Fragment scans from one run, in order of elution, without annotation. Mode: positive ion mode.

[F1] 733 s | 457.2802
m/e        Height [%]
51.928     1
89.056     1
115.075    1
135.120    1
157.085    1
187.142    1
189.046    2
214.915    2
269.137    1
271.140    1
283.175    2
313.166    6
369.220    1
410.835    1
435.208    3
441.303    1
457.278    100

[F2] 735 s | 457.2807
m/e        Height [%]
109.100    1
145.122    1
161.093    1
165.132    2
216.196    2
227.146    3
235.056    2
256.162    1
283.213    5
287.238    1
313.163    6
392.908    2
409.186    1
413.303    1
438.299    1
439.261    1
442.239    2
450.813    2
455.338    3
455.415    1
457.279    100

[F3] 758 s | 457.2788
m/e        Height [%]
108.912    1
133.088    1
311.314    1
313.161    3
314.169    2
327.221    1
364.358    2
366.813    1
385.220    2
390.197    1
421.190    1
442.873    4
444.281    2
450.332    1
453.926    1
454.965    2
455.083    3
457.280    100

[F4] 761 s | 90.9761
m/e        Height [%]
46.069     89
77.979     100
88.380     100

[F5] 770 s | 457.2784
m/e        Height [%]
156.863    1
158.969    3
185.123    1
306.840    1
313.155    3
313.168    2
438.297    1
457.281    100

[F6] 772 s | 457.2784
m/e        Height [%]
135.078    3
163.000    2
204.918    4
313.158    3
314.170    2
349.084    2
365.273    1
369.217    1
457.273    100

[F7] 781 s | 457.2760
m/e        Height [%]
51.916     1
65.907     1
89.057     1
149.132    1
266.094    1
281.155    2
313.175    1
411.042    1
442.490    3
450.771    2
454.079    3
457.274    100

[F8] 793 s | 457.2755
m/e        Height [%]
185.114    3
218.109    2
246.211    2
249.024    3
260.101    4
313.183    4
334.324    2
371.225    5
435.929    1
455.241    5
457.280    100

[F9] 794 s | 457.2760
m/e        Height [%]
89.059     3
90.976     1
228.091    1
313.160    3
314.166    4
358.051    1
394.128    1
455.253    2
455.754    5
457.278    100

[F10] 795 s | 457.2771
m/e        Height [%]
129.066    3
140.907    1
144.184    1
185.110    1
200.014    2
244.965    2
291.142    3
302.985    2
313.171    9
369.232    3
457.279    100

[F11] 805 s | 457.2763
m/e        Height [%]
193.924    41
215.260    45
313.166    41
354.427    100
415.164    34
445.979    31
450.798    79

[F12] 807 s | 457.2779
m/e        Height [%]
53.035     2
300.813    2
313.162    7
345.770    8
428.717    3
452.109    3
455.437    2
457.276    100

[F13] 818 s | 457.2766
m/e        Height [%]
45.005     1
115.154    1
313.160    6
314.178    4
363.108    2
455.180    4
455.444    3
457.279    100

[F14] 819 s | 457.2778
m/e        Height [%]
92.090     2
148.127    2
175.085    2
313.160    2
314.163    4
348.661    2
455.678    2
457.280    100

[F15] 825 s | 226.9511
m/e        Height [%]
67.053     7
79.052     18
90.977     100
90.999     11
92.948     7
93.072     12
94.968     8
100.954    18
109.100    9
114.957    11
115.972    27
116.973    11
117.959    7
122.065    17
123.077    8
123.115    7
132.965    14
135.968    17
137.992    7
142.082    11
143.959    7
148.965    11
150.974    7
161.969    13
164.041    7
175.151    9
179.976    17
184.200    7

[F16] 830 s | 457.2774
m/e        Height [%]
46.056     2
210.002    2
313.158    2
313.174    6
410.299    2
434.921    4
454.913    2
457.275    100

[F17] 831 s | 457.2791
m/e        Height [%]
89.058     2
313.179    2
349.354    1
369.220    2
416.171    1
455.464    5
457.282    100

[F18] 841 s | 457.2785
m/e        Height [%]
184.892    3
245.114    4
313.158    2
369.228    4
410.290    14
423.976    4
427.520    12
454.123    2
455.217    3
457.277    100

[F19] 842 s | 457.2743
m/e        Height [%]
49.925     3
89.070     2
89.917     5
161.022    8
161.865    3
277.754    2
286.956    4
290.801    4
313.158    3
457.276    100

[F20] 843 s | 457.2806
m/e        Height [%]
175.057    3
198.992    5
302.008    2
313.160    4
451.911    2
457.276    100

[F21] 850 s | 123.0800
m/e        Height [%]
57.035     3
62.927     3
67.054     2
77.042     2
79.027     7
92.949     2
93.071     4
93.932     3
95.048     4
95.086     5
98.950     7
100.947    2
105.045    3
105.067    2
106.078    3
107.048    4
108.057    7
120.080    2
123.080    100

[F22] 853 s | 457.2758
m/e        Height [%]
46.066     3
268.853    7
291.025    2
313.168    5
314.182    5
315.147    4
315.229    3
385.082    15
414.956    2
441.700    11
446.732    3
457.276    100

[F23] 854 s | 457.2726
m/e        Height [%]
47.921     3
90.059     3
168.911    7
291.071    8
313.156    4
313.168    4
374.217    3
382.894    5
437.192    3
457.275    100

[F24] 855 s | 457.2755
m/e        Height [%]
158.964    35
295.075    32
313.168    100
452.532    29

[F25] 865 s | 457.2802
m/e        Height [%]
91.066     3
215.086    3
313.165    6
323.107    2
433.377    6
457.285    100

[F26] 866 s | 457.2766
m/e        Height [%]
208.128    3
219.094    3
313.154    4
313.169    7
365.218    3
387.903    3
393.074    3
457.275    100

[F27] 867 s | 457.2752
m/e        Height [%]
101.061    4
313.155    11
413.839    3
429.942    5
457.274    100

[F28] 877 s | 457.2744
m/e        Height [%]
44.947     2
124.834    3
185.111    2
314.136    3
427.728    2
446.464    2
457.275    100

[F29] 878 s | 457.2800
m/e        Height [%]
54.955     6
111.046    4
402.942    3
427.495    8
452.357    3
457.285    100

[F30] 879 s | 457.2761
m/e        Height [%]
191.016    3
272.830    3
313.169    4
457.275    100

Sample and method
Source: Dictyotales
Mass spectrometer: UHPLC-ESI-MS qTof
Preparation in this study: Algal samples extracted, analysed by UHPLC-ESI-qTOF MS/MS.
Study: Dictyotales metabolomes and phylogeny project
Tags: Dictyotales, Biogeography, Chemotaxonomy, Phylogeny
